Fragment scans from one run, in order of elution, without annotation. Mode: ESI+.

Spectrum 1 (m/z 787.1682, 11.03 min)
785.529 ... 79; 785.192 ... 8; 784.845 ... 12; 784.500 ... 12
784.182 ... 11; 783.850 ... 11; 783.518 ... 11; 765.842 ... 6
765.509 ... 19; 765.180 ... 31; 764.843 ... 66; 764.508 ... 100
764.173 ... 84; 760.832 ... 7; 226.948 ... 11

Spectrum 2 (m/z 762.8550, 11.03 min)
761.252 ... 6; 761.164 ... 32; 760.831 ... 76; 760.495 ... 100
760.161 ... 83; 759.825 ... 5; 759.743 ... 7; 759.487 ... 10
759.230 ... 10; 748.476 ... 6; 741.488 ... 8; 741.144 ... 8
740.816 ... 5; 737.485 ... 7; 679.439 ... 7; 648.091 ... 6
583.378 ... 6; 525.338 ... 6; 496.318 ... 10; 467.295 ... 7
438.275 ... 6; 409.257 ... 8; 380.235 ... 6; 226.946 ... 22
216.919 ... 14; 158.960 ... 6

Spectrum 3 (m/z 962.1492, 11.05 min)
962.146 ... 22; 960.641 ... 100

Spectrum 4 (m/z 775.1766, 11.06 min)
775.170 ... 100; 773.500 ... 8; 772.518 ... 5; 772.178 ... 3
772.001 ... 4; 771.908 ... 3; 771.860 ... 4; 771.499 ... 5
737.485 ... 6; 679.444 ... 4; 621.408 ... 4; 554.359 ... 5
525.843 ... 3; 525.341 ... 5; 505.322 ... 4; 496.823 ... 3
496.315 ... 4; 467.294 ... 7; 447.285 ... 6; 438.783 ... 3
438.277 ... 6; 409.259 ... 6; 380.237 ... 5; 371.232 ... 3
265.957 ... 3; 226.947 ... 11; 186.122 ... 3; 175.131 ... 3
158.958 ... 4; 157.119 ... 5; 117.089 ... 3

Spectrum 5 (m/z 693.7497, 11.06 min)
692.207 ... 11; 692.116 ... 54; 692.045 ... 6; 691.962 ... 18
691.779 ... 56; 691.703 ... 18; 691.624 ... 6; 691.443 ... 56
691.344 ... 7; 691.123 ... 6; 690.430 ... 6; 690.185 ... 8
678.922 ... 5; 678.684 ... 6; 678.431 ... 6; 668.437 ... 5
668.102 ... 12; 667.777 ... 20; 667.439 ... 15; 649.434 ... 12
649.098 ... 23; 648.760 ... 61; 648.426 ... 97; 648.091 ... 100
466.364 ... 4; 465.357 ... 16; 352.886 ... 6; 226.947 ... 44
218.916 ... 7; 216.918 ... 34; 158.962 ... 10

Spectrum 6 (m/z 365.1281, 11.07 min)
365.127 ... 100; 243.098 ... 5; 226.948 ... 21; 158.961 ... 62
105.032 ... 6; 90.975 ... 76

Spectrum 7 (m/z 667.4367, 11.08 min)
667.440 ... 53; 664.449 ... 4; 649.426 ... 5; 649.095 ... 16
648.761 ... 50; 648.428 ... 93; 648.093 ... 100; 226.945 ... 4

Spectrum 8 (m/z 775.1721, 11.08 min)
775.173 ... 100; 773.505 ... 8; 772.498 ... 6; 772.264 ... 3
772.178 ... 4; 772.009 ... 3; 771.857 ... 4; 771.487 ... 4
757.506 ... 3; 737.482 ... 7; 679.440 ... 4; 621.407 ... 5
563.362 ... 3; 554.852 ... 3; 525.836 ... 3; 525.339 ... 4
505.325 ... 3; 496.321 ... 6; 467.800 ... 3; 467.300 ... 7
447.283 ... 6; 438.781 ... 3; 438.281 ... 7; 409.761 ... 3
409.259 ... 7; 389.244 ... 7; 380.236 ... 4; 227.954 ... 3
226.947 ... 11; 175.128 ... 5; 158.961 ... 4; 117.087 ... 3

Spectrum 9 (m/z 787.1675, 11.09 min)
785.530 ... 88; 785.250 ... 5; 785.185 ... 14; 784.855 ... 12
784.505 ... 19; 784.184 ... 19; 783.854 ... 29; 783.523 ... 17
765.846 ... 10; 765.506 ... 16; 765.179 ... 44; 764.842 ... 70
764.508 ... 100; 764.175 ... 84; 761.494 ... 4; 761.163 ... 10
760.833 ... 12; 760.494 ... 7; 226.947 ... 11

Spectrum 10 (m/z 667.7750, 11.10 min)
667.776 ... 87; 649.430 ... 6; 649.098 ... 19; 648.763 ... 46
648.428 ... 99; 648.094 ... 100; 226.946 ... 5

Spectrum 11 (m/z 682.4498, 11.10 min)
682.451 ... 100; 680.699 ... 14; 680.597 ... 4; 680.448 ... 18
679.441 ... 9; 679.185 ... 3; 678.941 ... 6; 667.927 ... 4
667.685 ... 3; 648.421 ... 5; 648.093 ... 7; 505.323 ... 3
367.134 ... 4; 366.132 ... 16; 365.128 ... 64; 338.101 ... 8
337.098 ... 25; 226.947 ... 5; 216.919 ... 4

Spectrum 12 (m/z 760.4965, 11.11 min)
760.497 ... 100; 758.830 ... 3; 758.172 ... 3; 757.750 ... 3
757.494 ... 6; 757.260 ... 5; 757.088 ... 4; 756.999 ... 4
738.495 ... 3; 621.406 ... 3; 612.405 ... 4; 583.874 ... 3
583.376 ... 3; 525.345 ... 4; 496.819 ... 4; 496.322 ... 5
467.295 ... 4; 447.283 ... 3; 438.781 ... 4; 438.277 ... 4
409.259 ... 7; 389.245 ... 3; 352.893 ... 3; 226.947 ... 10
216.918 ... 5; 99.080 ... 3

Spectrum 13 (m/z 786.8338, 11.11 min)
785.187 ... 13; 784.844 ... 14; 784.512 ... 17; 784.184 ... 28
783.855 ... 26; 783.522 ... 32; 783.193 ... 8; 765.844 ... 7
765.510 ... 18; 765.177 ... 42; 764.843 ... 74; 764.509 ... 100
764.176 ... 90; 761.500 ... 7; 761.169 ... 9; 760.833 ... 20
760.498 ... 28; 760.155 ... 5; 226.946 ... 11

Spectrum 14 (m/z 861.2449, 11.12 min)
861.245 ... 100; 859.569 ... 5; 859.244 ... 2; 859.056 ... 2
858.924 ... 2; 858.789 ... 2; 858.563 ... 4; 858.236 ... 3
857.894 ... 2; 857.797 ... 1; 857.576 ... 3; 845.297 ... 1
841.560 ... 3; 839.550 ... 2; 839.218 ... 2; 838.873 ... 4
838.545 ... 7; 838.217 ... 7; 822.212 ... 2; 648.091 ... 1
525.835 ... 1; 525.339 ... 2; 226.947 ... 7; 216.920 ... 2

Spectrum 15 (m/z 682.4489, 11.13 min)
682.451 ... 100; 680.822 ... 2; 680.701 ... 11; 680.655 ... 2
680.588 ... 3; 680.451 ... 11; 679.692 ... 2; 679.444 ... 6
679.178 ... 3; 678.935 ... 2; 658.096 ... 2; 648.425 ... 4
648.095 ... 2; 621.400 ... 4; 563.357 ... 2; 505.329 ... 2
467.294 ... 2; 447.283 ... 3; 409.259 ... 2; 380.241 ... 2
367.133 ... 3; 366.135 ... 13; 365.129 ... 38; 338.103 ... 6
337.097 ... 25; 226.948 ... 3; 216.922 ... 3; 157.104 ... 2
117.090 ... 2

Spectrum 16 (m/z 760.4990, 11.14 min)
760.498 ... 100; 758.500 ... 3; 758.001 ... 3; 757.490 ... 4
757.243 ... 3; 757.000 ... 4; 737.493 ... 2; 554.357 ... 3
525.340 ... 3; 496.319 ... 5; 467.800 ... 4; 467.300 ... 5
447.286 ... 4; 438.782 ... 2; 438.282 ... 4; 409.761 ... 3
409.259 ... 7; 389.242 ... 2; 226.948 ... 7; 216.917 ... 4

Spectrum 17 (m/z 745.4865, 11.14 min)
745.487 ... 100; 743.726 ... 4; 743.489 ... 6; 743.366 ... 3
743.238 ... 10; 742.998 ... 8; 742.844 ... 2; 742.739 ... 13
742.488 ... 16; 742.245 ... 3; 742.156 ... 2; 741.980 ... 3
730.477 ... 3; 728.229 ... 2; 727.984 ... 3; 727.227 ... 4
726.968 ... 3; 726.714 ... 4; 726.465 ... 5; 726.214 ... 5
725.959 ... 4; 715.456 ... 2; 697.478 ... 3; 697.136 ... 4
696.795 ... 3; 265.957 ... 8; 226.945 ... 9; 129.985 ... 3

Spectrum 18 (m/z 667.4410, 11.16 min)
667.441 ... 100; 664.449 ... 1; 649.431 ... 1; 649.101 ... 2
648.764 ... 5; 648.427 ... 8; 648.095 ... 9; 438.279 ... 1
226.947 ... 1

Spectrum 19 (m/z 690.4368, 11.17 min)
669.111 ... 5; 668.780 ... 11; 668.443 ... 34; 668.110 ... 77
667.774 ... 100; 667.440 ... 97; 667.111 ... 6; 666.772 ... 8
648.424 ... 8; 648.096 ... 6; 465.361 ... 8; 226.948 ... 14
216.920 ... 7

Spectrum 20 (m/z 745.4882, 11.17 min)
745.487 ... 100; 743.789 ... 3; 743.491 ... 7; 743.363 ... 3
743.238 ... 6; 742.989 ... 9; 742.888 ... 2; 742.821 ... 3
742.743 ... 12; 742.687 ... 2; 742.492 ... 11; 742.242 ... 2
742.156 ... 2; 741.978 ... 3; 741.737 ... 2; 728.724 ... 2
727.214 ... 3; 726.473 ... 3; 726.219 ... 4; 725.958 ... 4
715.460 ... 2; 697.126 ... 3; 696.789 ... 2; 265.957 ... 7
226.948 ... 10; 158.960 ... 2; 132.984 ... 2; 129.985 ... 3

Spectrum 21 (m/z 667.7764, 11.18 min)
667.777 ... 100; 666.198 ... 1; 664.452 ... 1; 649.098 ... 1
648.767 ... 2; 648.430 ... 3; 648.094 ... 4; 563.361 ... 1
467.300 ... 1; 447.288 ... 1; 438.282 ... 1; 409.256 ... 1
389.244 ... 1; 380.242 ... 1; 226.949 ... 1

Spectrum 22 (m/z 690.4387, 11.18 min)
668.778 ... 12; 668.446 ... 31; 668.110 ... 66; 667.776 ... 100
667.443 ... 91; 666.768 ... 5; 226.947 ... 12; 216.919 ... 4

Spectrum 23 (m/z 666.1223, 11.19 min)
664.457 ... 44; 663.450 ... 100; 648.765 ... 24; 648.432 ... 52
648.096 ... 76; 645.666 ... 12; 621.406 ... 14; 563.366 ... 24
525.340 ... 12; 505.322 ... 15; 496.823 ... 13; 496.317 ... 21
467.799 ... 17; 467.301 ... 20; 447.281 ... 21; 438.284 ... 21
409.264 ... 22; 389.242 ... 19; 380.242 ... 12; 311.292 ... 13
265.960 ... 17; 226.948 ... 36; 158.962 ... 13

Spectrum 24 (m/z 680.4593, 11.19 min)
678.930 ... 10; 678.685 ... 10; 678.434 ... 17; 677.460 ... 5
621.403 ... 7; 563.368 ... 7; 505.326 ... 8; 496.322 ... 6
467.303 ... 6; 447.287 ... 12; 409.260 ... 7; 389.243 ... 8
366.134 ... 18; 365.128 ... 100; 338.106 ... 5; 337.099 ... 46
226.950 ... 9; 157.102 ... 4

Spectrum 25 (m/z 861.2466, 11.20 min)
861.248 ... 100; 859.568 ... 3; 859.313 ... 3; 859.240 ... 2
859.036 ... 2; 858.892 ... 4; 858.562 ... 4; 858.245 ... 3
857.545 ... 3; 845.042 ... 2; 841.807 ... 3; 841.555 ... 2
839.539 ... 3; 839.222 ... 5; 838.880 ... 8; 838.544 ... 9
838.208 ... 6; 835.550 ... 2; 583.389 ... 2; 554.353 ... 2
467.303 ... 3; 226.949 ... 7; 216.919 ... 2; 158.961 ... 3

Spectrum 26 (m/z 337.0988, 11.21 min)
337.098 ... 100; 335.178 ... 17; 132.985 ... 4

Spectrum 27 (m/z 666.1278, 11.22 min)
664.459 ... 49; 663.447 ... 100; 648.432 ... 32; 648.094 ... 33
621.404 ... 26; 603.393 ... 14; 563.364 ... 16; 525.342 ... 23
505.325 ... 25; 496.820 ... 27; 496.320 ... 22; 467.301 ... 34
447.284 ... 37; 438.783 ... 18; 438.280 ... 33; 409.261 ... 32
389.243 ... 32; 380.242 ... 25; 313.194 ... 18; 226.947 ... 41

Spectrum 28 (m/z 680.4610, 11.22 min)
680.454 ... 23; 678.942 ... 8; 678.687 ... 9; 678.439 ... 12
677.447 ... 8; 621.404 ... 13; 563.358 ... 10; 506.323 ... 5
505.323 ... 14; 496.321 ... 5; 467.300 ... 11; 447.285 ... 11
438.274 ... 5; 409.263 ... 5; 389.245 ... 11; 380.241 ... 5
371.236 ... 6; 366.134 ... 18; 365.131 ... 100; 338.103 ... 6
337.099 ... 41; 270.976 ... 5; 226.947 ... 7; 117.090 ... 6

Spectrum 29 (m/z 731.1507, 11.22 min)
731.150 ... 100; 729.461 ... 4; 729.199 ... 3; 729.136 ... 1
728.990 ... 4; 728.734 ... 5; 728.490 ... 7; 728.229 ... 6
728.165 ... 1; 728.063 ... 2; 727.981 ... 6; 727.920 ... 2
727.505 ... 2; 715.463 ... 3; 715.209 ... 3; 714.940 ... 2
711.468 ... 3; 710.796 ... 2; 709.462 ... 1; 682.791 ... 3
682.453 ... 3; 682.123 ... 2; 667.770 ... 2; 667.443 ... 5
265.959 ... 4; 256.958 ... 2; 226.948 ... 9; 158.959 ... 3

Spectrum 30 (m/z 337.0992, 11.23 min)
337.098 ... 100; 335.180 ... 16; 132.986 ... 4

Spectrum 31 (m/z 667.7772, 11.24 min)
667.777 ... 100; 648.430 ... 1; 621.404 ... 1; 505.324 ... 1
447.287 ... 1; 438.282 ... 1; 389.245 ... 1

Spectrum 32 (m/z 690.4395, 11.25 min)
669.115 ... 5; 668.779 ... 11; 668.446 ... 31; 668.112 ... 66
667.776 ... 100; 667.442 ... 96

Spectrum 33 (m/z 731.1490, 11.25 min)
731.151 ... 100; 729.499 ... 2; 729.449 ... 2; 729.352 ... 1
729.243 ... 1; 728.977 ... 2; 728.732 ... 4; 728.480 ... 6
728.231 ... 5; 728.070 ... 2; 727.986 ... 6; 727.847 ... 1
727.798 ... 2; 727.465 ... 2; 715.456 ... 2; 715.208 ... 2
711.465 ... 1; 682.779 ... 1; 682.450 ... 2; 682.119 ... 2
668.108 ... 2; 667.774 ... 2; 667.445 ... 5; 265.959 ... 3
256.965 ... 1; 226.950 ... 6; 158.962 ... 2

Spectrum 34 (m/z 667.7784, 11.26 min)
667.778 ... 100; 621.405 ... 1

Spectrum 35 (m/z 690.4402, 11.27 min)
668.780 ... 13; 668.446 ... 35; 668.113 ... 67; 667.778 ... 98
667.444 ... 100; 226.949 ... 5

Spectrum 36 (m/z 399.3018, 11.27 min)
399.302 ... 100; 397.280 ... 2; 226.947 ... 2; 129.988 ... 6

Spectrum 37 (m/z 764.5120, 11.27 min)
764.513 ... 100; 762.993 ... 3; 762.832 ... 1; 762.740 ... 2
762.489 ... 3; 762.317 ... 1; 762.172 ... 2; 761.847 ... 2
761.759 ... 1; 761.511 ... 5; 761.170 ... 8; 761.021 ... 1
760.835 ... 11; 760.506 ... 2; 751.723 ... 1; 748.491 ... 1
746.830 ... 1; 746.499 ... 2; 746.161 ... 4; 745.826 ... 6
745.491 ... 5; 737.487 ... 1; 612.906 ... 1; 554.864 ... 1
525.341 ... 1; 467.302 ... 1; 438.786 ... 1; 438.286 ... 1
380.237 ... 1; 226.948 ... 4; 216.920 ... 1; 117.088 ... 1

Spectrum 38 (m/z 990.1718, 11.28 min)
990.170 ... 100; 988.297 ... 1; 986.677 ... 1; 961.145 ... 1
679.445 ... 1; 621.400 ... 1; 563.364 ... 1; 505.330 ... 1
447.290 ... 1; 430.909 ... 1; 362.919 ... 1; 226.947 ... 1
175.130 ... 1

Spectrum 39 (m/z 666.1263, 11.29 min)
664.452 ... 49; 663.451 ... 100; 621.408 ... 65; 563.364 ... 50
525.342 ... 34; 505.326 ... 62; 496.320 ... 53; 467.805 ... 32
467.302 ... 54; 447.287 ... 60; 438.786 ... 30; 438.280 ... 71
409.765 ... 29; 409.262 ... 83; 389.245 ... 58; 380.243 ... 44
226.949 ... 46; 117.090 ... 32

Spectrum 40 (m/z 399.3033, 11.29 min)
399.302 ... 100; 397.288 ... 2; 129.986 ... 9

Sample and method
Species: Homo sapiens
Acquired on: impact
Study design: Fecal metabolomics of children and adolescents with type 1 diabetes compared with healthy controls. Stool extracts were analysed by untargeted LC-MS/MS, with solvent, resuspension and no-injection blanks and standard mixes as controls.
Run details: clinical group: type 1 diabetes; material: feces; method: C18 reverse phase, positive ESI, Bruker Maxis Impact; extract: methanol-water (1:1)
Title: SEED Grants - - Fecal
